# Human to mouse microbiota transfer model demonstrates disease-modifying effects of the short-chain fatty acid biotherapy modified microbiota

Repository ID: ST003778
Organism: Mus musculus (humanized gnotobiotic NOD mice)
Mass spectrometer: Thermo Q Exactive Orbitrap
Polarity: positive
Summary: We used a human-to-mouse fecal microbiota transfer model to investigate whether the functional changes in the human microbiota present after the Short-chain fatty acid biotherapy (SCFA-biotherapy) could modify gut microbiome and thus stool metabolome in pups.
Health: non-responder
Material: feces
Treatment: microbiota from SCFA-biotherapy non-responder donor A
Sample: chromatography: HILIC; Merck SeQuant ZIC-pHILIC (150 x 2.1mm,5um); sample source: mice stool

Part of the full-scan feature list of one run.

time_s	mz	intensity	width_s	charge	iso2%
261	385.213	2.1e6	28	-	-
261	410.255	1.5e6	29	-	-
261	360.214	1.1e6	17	-	-
261	443.219	1.1e6	37	-	-
262	180.102	1.8e6	23	-	-
263	624.447	3.2e6	37	-	-
263	305.187	3.1e6	16	-	-
263	341.269	1.5e6	61	-	-
263	172.134	1.1e6	24	-	-
263	205.101	1.0e6	20	-	-
264	533.333	2.9e6	29	1	-
264	494.322	1.4e6	33	-	-
264	359.279	1.1e6	57	-	-
265	553.296	2.1e6	29	-	-
265	386.217	1.2e6	37	-	-
266	439.357	2.0e6	46	-	-
266	457.335	1.8e6	24	-	-
266	246.190	1.7e6	13	-	-
266	505.267	1.6e6	41	-	-
266	361.295	1.3e6	32	-	-
266	303.172	1.1e6	12	-	-
267	604.307	1.8e6	28	-	-
267	339.193	1.4e6	53	-	-
267	394.229	1.3e6	52	-	-
267	521.298	1.2e6	36	-	-
267	390.155	1.1e6	16	-	-
268	458.372	1.2e6	46	-	-
269	442.245	1.9e6	61	-	-
269	393.152	1.1e6	9	-	-
269	420.275	1.0e6	14	-	-
269	501.322	1.0e6	33	-	-
269	456.332	4.6e6	22	-	-
269	324.218	1.9e6	10	-	-
269	357.206	1.8e6	39	-	-
269	410.291	1.7e6	32	-	-
269	437.302	1.6e6	21	-	-
269	797.469	1.6e6	33	1	-
269	591.314	1.3e6	32	-	-
269	316.155	1.3e6	52	-	-
269	357.264	1.3e6	57	-	-
269	445.300	1.3e6	25	-	-
269	561.329	1.1e6	34	-	-
269	473.363	1.0e6	62	-	-
270	426.262	4.6e6	33	-	-
270	593.334	3.7e6	30	1	-
270	943.528	2.0e6	21	1	-
270	483.333	1.9e6	41	-	-
270	342.240	1.2e6	14	-	-
270	785.401	1.1e6	35	-	-
270	363.156	1.0e6	16	-	-
271	375.274	1.2e6	26	-	-
273	321.148	2.3e6	14	-	-
273	316.224	1.8e6	17	-	-
273	351.216	1.5e6	33	-	-
273	350.173	1.3e6	7	-	-
273	379.306	1.1e6	19	-	-
274	431.219	2.9e6	14	-	-
274	265.155	2.1e6	20	-	-
274	430.281	1.6e6	33	-	-
275	263.142	2.4e6	10	-	-
275	414.155	1.4e6	35	-	-
275	253.071	1.4e6	9	-	-
275	343.298	1.0e6	14	-	-
276	477.272	2.0e6	23	-	-
276	114.092	1.8e6	7	-	-
276	416.248	1.3e6	23	-	-
277	621.314	4.7e6	48	-	-
277	444.261	3.4e6	23	-	-
277	377.290	1.8e6	19	-	-
277	300.202	1.0e6	6	-	-
278	444.295	3.5e6	20	-	-
278	442.282	2.9e6	42	-	-
278	306.134	2.7e6	15	-	-
278	430.316	2.1e6	14	-	-
278	325.153	1.2e6	30	-	-
278	450.177	2.4e6	8	-	-
278	272.113	1.7e6	7	-	-
278	498.323	1.6e6	6	-	-
278	460.255	1.5e6	8	-	-
278	605.316	1.2e6	27	-	-
278	334.129	1.1e6	14	-	-
278	366.203	1.0e6	15	-	-
279	386.254	2.0e6	38	-	-
279	402.286	2.0e6	7	-	-
279	418.261	1.5e6	18	-	-
279	380.171	1.2e6	12	-	-
279	352.176	1.1e6	8	-	-
279	239.150	1.1e6	5	-	-
280	448.282	2.7e6	18	-	-
280	428.301	2.2e6	9	-	-
280	622.317	1.9e6	26	-	-
280	430.227	9.9e5	9	-	-
281	434.257	5.0e6	5	1	-
281	510.329	3.9e6	8	1	-
281	466.292	3.2e6	5	-	-
281	547.310	3.1e6	5	1	-
281	545.292	3.0e6	5	1	-
281	375.216	2.9e6	37	-	-
281	450.297	2.8e6	8	-	-
281	402.250	2.6e6	7	-	-
281	292.213	2.2e6	6	-	-
281	543.276	1.9e6	6	-	-
281	539.345	1.9e6	7	-	-
281	302.208	1.8e6	9	-	-
281	395.243	1.7e6	39	-	-
281	373.243	1.7e6	5	-	-
281	239.165	1.5e6	11	-	-
281	362.172	1.4e6	11	-	-
281	482.257	1.4e6	5	-	-
281	324.193	1.3e6	11	-	-
281	338.173	1.3e6	6	-	-
281	343.211	1.2e6	14	-	-
281	511.255	1.1e6	6	-	-
281	400.271	1.1e6	6	-	-
281	329.232	1.1e6	23	-	-
281	388.187	1.1e6	7	-	-
281	429.246	1.0e6	5	-	-
282	541.267	5.2e6	7	1	-
282	603.303	3.2e6	43	-	-
282	411.238	2.9e6	32	-	-
282	446.275	2.7e6	10	1	-
282	325.201	2.1e6	6	-	-
282	496.305	1.8e6	5	-	-
282	404.265	1.7e6	32	-	-
282	484.302	1.6e6	5	-	-
282	424.235	1.5e6	24	-	-
282	565.354	1.5e6	4	-	-
282	426.251	1.4e6	4	-	-
282	385.220	1.4e6	5	-	-
282	378.249	1.3e6	7	-	-
282	710.384	1.3e6	4	-	-
282	349.259	1.3e6	6	-	-
282	414.252	1.3e6	5	-	-
282	650.341	1.3e6	6	-	-
282	384.239	1.2e6	14	-	-
282	520.280	1.1e6	17	-	-
282	462.266	1.1e6	24	-	-
282	458.276	1.1e6	6	-	-
282	584.366	1.1e6	6	-	-
282	555.340	1.1e6	4	-	-
283	412.239	2.7e6	15	-	-
283	347.243	2.1e6	6	-	-
283	364.270	2.0e6	8	-	-
283	332.183	1.8e6	12	-	-
283	410.224	1.4e6	15	-	-
283	402.193	1.3e6	4	-	-
283	404.211	1.2e6	10	-	-
283	524.257	1.0e6	9	-	-
288	385.216	1.3e6	13	-	-
288	537.289	1.0e6	12	-	-
290	518.350	4.1e6	37	1	-
290	374.328	3.6e6	14	-	-
290	624.448	2.6e6	15	-	-
290	586.342	2.6e6	23	-	-
290	533.330	2.6e6	14	-	-
290	195.123	1.3e6	21	-	-
290	377.268	1.1e6	13	-	-
290	459.383	1.0e6	12	-	-
291	457.368	2.8e6	15	1	-
293	426.259	1.7e6	15	-	-
293	255.087	1.6e6	15	-	-
293	455.352	1.4e6	13	-	-
293	171.113	1.2e6	14	-	-
293	375.330	1.1e6	13	-	-
293	534.339	1.1e6	17	-	-
293	376.223	1.0e6	11	-	-
294	587.343	1.3e6	15	-	-
295	271.061	5.3e6	12	1	-
295	439.357	1.8e6	14	-	-
295	1107.558	1.1e6	21	-	-
296	350.208	1.7e6	10	-	-
297	279.171	4.2e6	15	1	-
297	446.237	2.0e6	20	-	-
297	441.202	1.7e6	15	-	-
297	625.452	1.5e6	12	-	-
297	431.280	1.2e6	7	-	-
297	424.307	4.6e6	14	1	-
297	341.171	2.9e6	19	1	-
297	380.218	1.3e6	6	-	-
297	313.177	1.2e6	20	-	-
297	437.274	1.0e6	7	-	-
297	407.280	1.0e6	48	-	-
298	373.275	2.9e6	9	-	-
298	316.224	2.7e6	5	-	-
298	409.222	1.8e6	54	-	-
298	365.193	1.0e6	11	-	-
299	265.155	4.1e6	9	-	-
299	232.097	2.6e6	30	-	-
299	393.227	2.6e6	67	-	-
299	336.193	2.5e6	9	-	-
299	364.188	2.5e6	14	-	-
299	285.182	1.8e6	8	-	-
299	467.252	1.7e6	21	-	-
299	310.178	1.7e6	5	-	-
299	307.191	1.6e6	9	-	-
299	333.206	1.5e6	13	-	-
299	319.166	1.4e6	8	-	-
299	349.259	1.3e6	9	-	-
299	194.118	1.3e6	24	-	-
299	387.237	1.2e6	5	-	-
299	348.193	1.2e6	5	-	-
299	137.096	1.1e6	6	-	-
299	299.161	1.0e6	23	-	-
300	391.210	4.6e6	13	-	-
300	434.258	3.6e6	7	1	-
300	302.209	3.4e6	8	-	-
300	327.218	3.2e6	8	-	-
300	292.213	3.1e6	5	-	-
300	332.182	3.0e6	8	-	-
300	466.292	2.5e6	6	-	-
300	338.173	2.2e6	7	-	-
300	373.199	2.1e6	9	-	-
300	328.223	2.1e6	7	-	-
300	350.173	2.1e6	10	-	-
300	496.305	2.1e6	6	-	-
300	710.385	2.0e6	5	-	-
300	355.264	1.9e6	9	-	-
300	324.193	1.6e6	6	-	-
300	400.234	1.5e6	10	-	-
300	402.285	1.5e6	7	-	-
300	488.239	1.5e6	10	-	-
300	534.294	1.5e6	7	-	-
300	354.203	1.4e6	8	-	-
300	423.275	1.4e6	13	-	-
300	369.227	1.4e6	15	-	-
300	366.202	1.4e6	14	-	-
300	427.233	1.4e6	8	-	-
300	400.270	1.3e6	14	-	-
300	394.198	1.3e6	32	-	-
300	458.276	1.3e6	6	-	-
300	323.199	1.2e6	5	-	-
300	255.160	1.2e6	53	-	-
300	317.151	1.0e6	12	-	-
301	263.142	4.1e6	12	-	-
301	291.196	3.5e6	8	1	-
301	402.250	3.0e6	8	-	-
301	326.173	2.7e6	14	-	-
301	446.274	2.6e6	11	1	-
301	425.192	2.4e6	18	-	-
301	347.243	2.4e6	5	-	-
301	378.249	2.4e6	7	-	-
301	360.238	2.3e6	7	-	-
301	227.129	2.2e6	9	-	-
301	332.219	2.1e6	8	-	-
301	364.269	2.1e6	7	-	-
301	416.227	2.1e6	11	-	-
301	545.291	2.0e6	7	1	-
301	251.165	2.0e6	9	-	-
301	340.187	2.0e6	11	-	-
301	376.233	1.9e6	5	-	-
301	535.277	1.9e6	8	-	-
301	484.303	1.8e6	6	-	-
301	345.228	1.8e6	10	-	-
301	333.157	1.7e6	5	-	-
301	362.172	1.7e6	5	-	-
301	289.178	1.6e6	15	-	-
301	403.255	1.6e6	8	-	-
301	293.150	1.5e6	13	-	-
301	349.200	1.5e6	14	-	-
301	442.199	1.5e6	9	-	-
301	422.220	1.4e6	6	-	-
301	424.205	1.4e6	22	-	-
301	520.278	1.4e6	9	-	-
301	237.149	1.3e6	39	-	-
301	290.197	1.3e6	13	-	-
301	367.211	1.3e6	18	-	-
301	388.187	1.3e6	11	-	-
301	407.183	1.2e6	60	-	-
301	358.222	1.2e6	8	-	-
301	409.197	1.2e6	12	-	-
301	387.156	1.1e6	4	-	-
301	86.097	1.1e6	15	-	-
301	267.159	1.1e6	12	-	-
301	341.194	1.1e6	10	-	-
301	388.233	9.9e5	12	-	-
302	334.178	2.4e6	6	-	-
302	359.228	2.4e6	15	-	-
302	325.177	2.4e6	13	-	-
302	222.113	2.1e6	17	-	-
302	343.211	2.1e6	10	-	-
302	271.166	2.0e6	8	-	-
302	337.177	1.9e6	18	-	-
302	389.171	1.8e6	14	-	-
302	322.178	1.8e6	7	-	-
302	367.188	1.6e6	25	-	-
302	347.161	1.5e6	24	-	-
302	163.133	1.5e6	18	-	-
302	425.240	1.4e6	7	-	-
302	283.166	1.4e6	9	-	-
302	204.124	1.3e6	19	-	-
302	317.173	1.2e6	9	-	-
302	343.187	1.2e6	18	-	-
302	307.167	1.2e6	23	-	-
302	445.264	1.2e6	17	-	-
302	423.224	1.2e6	8	-	-
302	363.238	1.2e6	15	-	-
302	213.124	1.1e6	15	-	-
302	489.234	1.1e6	8	-	-
302	578.281	1.1e6	12	-	-
302	319.142	1.0e6	10	-	-
302	479.250	1.0e6	11	-	-
303	518.261	2.6e6	15	1	-
303	369.166	2.0e6	18	-	-
303	244.202	1.8e6	8	-	-
303	309.182	1.6e6	8	-	-
303	318.167	1.5e6	8	-	-
303	245.139	1.5e6	10	-	-
303	452.239	1.5e6	8	-	-
303	320.162	1.4e6	25	-	-
303	450.224	1.3e6	25	-	-
303	298.177	1.3e6	11	-	-
303	273.170	1.2e6	14	-	-
303	275.161	1.1e6	17	-	-
303	375.156	1.1e6	50	-	-
303	318.204	1.1e6	15	-	-
303	305.150	1.0e6	31	-	-
304	395.182	2.5e6	16	-	-
304	479.214	2.2e6	22	-	-
304	408.212	2.0e6	22	-	-
304	507.283	1.4e6	23	-	-
304	381.167	1.4e6	57	-	-
304	380.265	1.4e6	12	-	-
304	390.155	1.3e6	67	-	-
304	393.169	1.2e6	13	-	-
304	406.198	1.2e6	16	-	-
305	279.135	4.9e6	30	-	-
305	460.255	1.9e6	14	-	-
305	209.118	1.9e6	20	-	-
305	389.198	1.5e6	9	-	-
305	257.150	1.4e6	25	-	-
305	358.198	1.4e6	18	-	-
305	404.173	1.0e6	16	-	-
306	355.187	4.3e6	23	1	-
306	335.161	2.6e6	28	-	-
306	321.145	2.6e6	63	-	-
306	442.317	2.4e6	17	-	-
306	333.145	1.6e6	15	-	-
307	239.139	3.8e6	23	-	-
307	450.176	3.8e6	28	-	-
307	431.218	3.1e6	28	-	-
307	242.114	2.4e6	21	-	-
307	366.154	2.2e6	64	-	-
307	329.171	1.4e6	55	-	-
307	300.157	1.4e6	23	-	-
307	437.195	1.3e6	46	-	-
307	335.125	1.3e6	11	-	-
307	395.301	1.2e6	8	-	-
307	422.183	1.2e6	45	-	-
307	434.146	1.0e6	11	-	-
307	383.183	1.0e6	4	-	-
307	306.134	2.4e6	75	-	-
307	423.179	1.8e6	17	-	-
307	421.208	1.4e6	45	-	-
307	448.220	1.3e6	14	-	-
307	277.177	1.1e6	18	-	-
307	430.195	1.0e6	7	-	-
308	269.151	2.4e6	24	-	-
308	307.152	2.1e6	18	-	-
308	249.127	1.7e6	20	-	-
308	283.129	1.7e6	27	-	-
308	408.312	1.4e6	21	-	-
308	406.150	1.3e6	29	-	-
308	404.134	1.1e6	44	-	-
309	435.224	2.7e6	16	-	-
309	323.161	2.0e6	68	-	-
309	434.183	1.7e6	20	-	-
309	325.139	1.4e6	9	-	-
309	247.154	1.1e6	37	-	-
310	432.166	2.2e6	25	1	-
310	262.166	1.2e6	11	-	-
310	447.178	1.2e6	24	-	-
310	314.173	1.2e6	16	-	-
310	239.150	1.0e6	78	-	-
311	296.162	2.1e6	24	-	-
311	232.155	1.4e6	23	-	-
311	346.129	1.4e6	29	-	-
311	274.177	1.2e6	35	-	-
311	304.212	1.1e6	26	-	-
312	506.279	3.7e6	20	-	-
312	195.123	2.9e6	45	-	-
312	498.325	2.5e6	43	1	-
312	336.143	2.4e6	27	-	-
312	385.215	1.7e6	41	-	-
312	277.119	1.6e6	25	-	-
312	361.140	1.5e6	68	-	-
312	420.166	1.3e6	29	-	-
312	436.161	1.1e6	59	-	-
312	310.164	1.1e6	27	-	-
312	229.182	1.1e6	14	-	-
312	357.145	1.1e6	9	-	-
312	242.139	1.1e6	71	-	-
312	374.141	1.0e6	16	-	-
313	322.127	3.0e6	81	-	-
313	229.155	2.7e6	83	-	-
313	377.192	2.2e6	25	1	-
313	334.129	1.8e6	26	-	-
313	378.155	1.6e6	23	-	-
313	376.139	1.6e6	19	-	-
313	658.198	1.5e6	27	-	-
313	359.182	1.4e6	42	-	-
